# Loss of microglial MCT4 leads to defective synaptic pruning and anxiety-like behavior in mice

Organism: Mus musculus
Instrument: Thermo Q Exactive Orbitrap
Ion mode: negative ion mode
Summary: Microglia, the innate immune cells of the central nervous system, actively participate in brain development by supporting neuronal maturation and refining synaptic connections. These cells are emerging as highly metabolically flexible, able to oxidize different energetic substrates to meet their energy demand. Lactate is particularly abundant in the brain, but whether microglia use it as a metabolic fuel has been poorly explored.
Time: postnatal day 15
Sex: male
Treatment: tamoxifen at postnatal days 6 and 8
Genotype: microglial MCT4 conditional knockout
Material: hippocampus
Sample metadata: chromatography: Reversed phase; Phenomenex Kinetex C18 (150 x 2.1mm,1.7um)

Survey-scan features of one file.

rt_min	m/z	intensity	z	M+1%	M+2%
1.86	441.126	1.5e4	-	-	-
1.86	175.952	1.2e4	-	-	-
1.86	241.180	1.0e4	-	-	-
1.86	366.929	9.7e3	-	-	-
1.86	328.875	9.6e3	-	-	-
1.86	170.027	8.7e3	-	-	-
1.86	197.913	7.8e3	-	-	-
1.86	149.993	7.4e3	-	-	-
1.86	324.044	9.7e4	1	14	-
1.86	223.124	7.2e4	-	-	-
1.86	253.093	6.1e4	-	-	-
1.86	221.109	6.0e4	-	-	-
1.86	313.114	5.0e4	-	-	-
1.86	221.112	4.8e4	-	-	-
1.86	271.940	4.5e4	-	-	-
1.86	208.939	4.4e4	-	-	-
1.86	436.283	3.3e4	1	29	-
1.86	146.922	3.3e4	-	-	-
1.86	321.174	3.2e4	-	-	-
1.86	119.034	3.1e4	-	-	-
1.86	162.953	2.7e4	-	-	-
1.86	100.932	2.0e4	-	-	-
1.86	289.945	2.0e4	-	-	-
1.86	224.953	2.0e4	-	-	-
1.86	223.028	1.8e4	-	-	-
1.86	582.377	1.7e4	-	-	-
1.86	544.268	1.7e4	-	-	-
1.86	360.066	1.6e4	-	-	-
1.86	275.168	1.6e4	-	-	-
1.86	194.923	1.4e4	-	-	-
1.86	251.112	1.4e4	-	-	-
1.86	211.127	1.3e4	-	-	-
1.86	241.038	1.3e4	-	-	-
1.86	161.936	1.2e4	-	-	-
1.86	478.293	1.2e4	-	-	-
1.86	153.922	1.2e4	-	-	-
1.86	147.920	1.1e4	-	-	-
1.86	149.943	9.7e3	-	-	-
1.86	111.007	9.5e3	-	-	-
1.86	284.103	8.7e3	-	-	-
